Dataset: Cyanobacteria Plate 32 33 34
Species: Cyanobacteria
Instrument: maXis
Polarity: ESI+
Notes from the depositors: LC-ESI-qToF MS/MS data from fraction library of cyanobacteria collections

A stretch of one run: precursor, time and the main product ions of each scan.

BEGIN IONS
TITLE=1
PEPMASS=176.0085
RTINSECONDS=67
97.995 14
101.003 25
106.999 46
107.996 10
108.995 6
116.005 100
117.001 16
118.004 5
125.010 38
126.010 6
137.003 26
146.006 66
147.006 7
END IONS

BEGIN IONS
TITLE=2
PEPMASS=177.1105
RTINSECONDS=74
97.995 10
98.991 6
101.003 37
107.001 33
107.997 12
108.995 10
110.011 7
116.005 100
117.002 6
125.012 28
137.001 19
137.996 6
146.006 56
147.005 22
END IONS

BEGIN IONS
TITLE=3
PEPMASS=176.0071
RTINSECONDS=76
97.994 10
98.994 10
99.989 8
101.002 6
107.000 18
108.002 5
116.004 100
117.001 17
118.001 7
125.010 27
127.005 5
137.003 35
146.008 88
147.006 11
END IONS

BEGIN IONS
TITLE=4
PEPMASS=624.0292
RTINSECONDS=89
125.991 7
331.954 11
333.950 10
393.971 12
395.962 9
413.981 6
455.982 6
475.991 10
477.992 7
478.984 6
540.006 19
558.012 12
622.029 100
624.035 8
END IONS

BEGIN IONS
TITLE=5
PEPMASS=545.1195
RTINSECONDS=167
107.049 15
171.011 10
172.079 29
189.020 11
195.004 19
199.103 8
212.030 34
238.011 22
258.039 8
311.100 20
337.083 11
357.102 19
499.120 10
545.119 100
END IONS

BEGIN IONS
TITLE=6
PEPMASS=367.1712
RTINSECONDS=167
100.110 5
105.072 9
128.067 8
131.084 5
137.046 8
152.055 11
179.104 6
185.116 23
207.110 9
208.090 7
230.093 5
367.170 100
END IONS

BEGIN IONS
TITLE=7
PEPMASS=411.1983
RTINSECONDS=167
91.055 6
114.126 7
170.109 7
197.121 5
228.070 5
247.086 5
249.108 7
264.146 5
336.108 5
392.225 8
393.224 5
409.150 7
409.203 5
411.197 100
END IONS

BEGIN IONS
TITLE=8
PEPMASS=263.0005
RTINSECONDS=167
105.069 4
132.079 4
181.077 6
182.084 18
183.085 6
185.115 100
185.158 6
186.117 15
187.119 5
194.962 4
197.068 8
202.120 3
261.002 20
262.999 47
END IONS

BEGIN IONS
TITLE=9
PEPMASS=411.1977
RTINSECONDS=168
114.129 7
118.061 8
137.042 10
148.074 6
239.125 6
246.183 8
261.131 15
372.718 16
374.220 9
393.198 9
393.228 8
408.279 8
409.283 6
411.199 100
END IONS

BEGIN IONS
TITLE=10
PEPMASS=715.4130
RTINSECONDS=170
100.111 17
101.112 8
128.070 26
129.072 8
182.152 9
200.164 10
207.111 30
208.097 72
209.098 10
225.124 18
226.127 7
242.175 12
579.377 6
715.411 100
END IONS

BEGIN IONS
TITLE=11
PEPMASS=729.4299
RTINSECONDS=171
100.114 7
114.127 75
115.131 6
128.070 10
154.120 5
165.100 5
170.115 4
207.112 11
208.096 21
209.098 5
225.122 11
242.172 6
571.302 5
729.430 100
END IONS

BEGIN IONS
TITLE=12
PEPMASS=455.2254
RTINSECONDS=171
114.127 6
137.044 8
138.093 12
173.099 4
185.112 5
277.150 5
305.153 8
331.144 5
349.185 89
350.187 17
351.176 5
409.184 5
453.152 6
455.226 100
END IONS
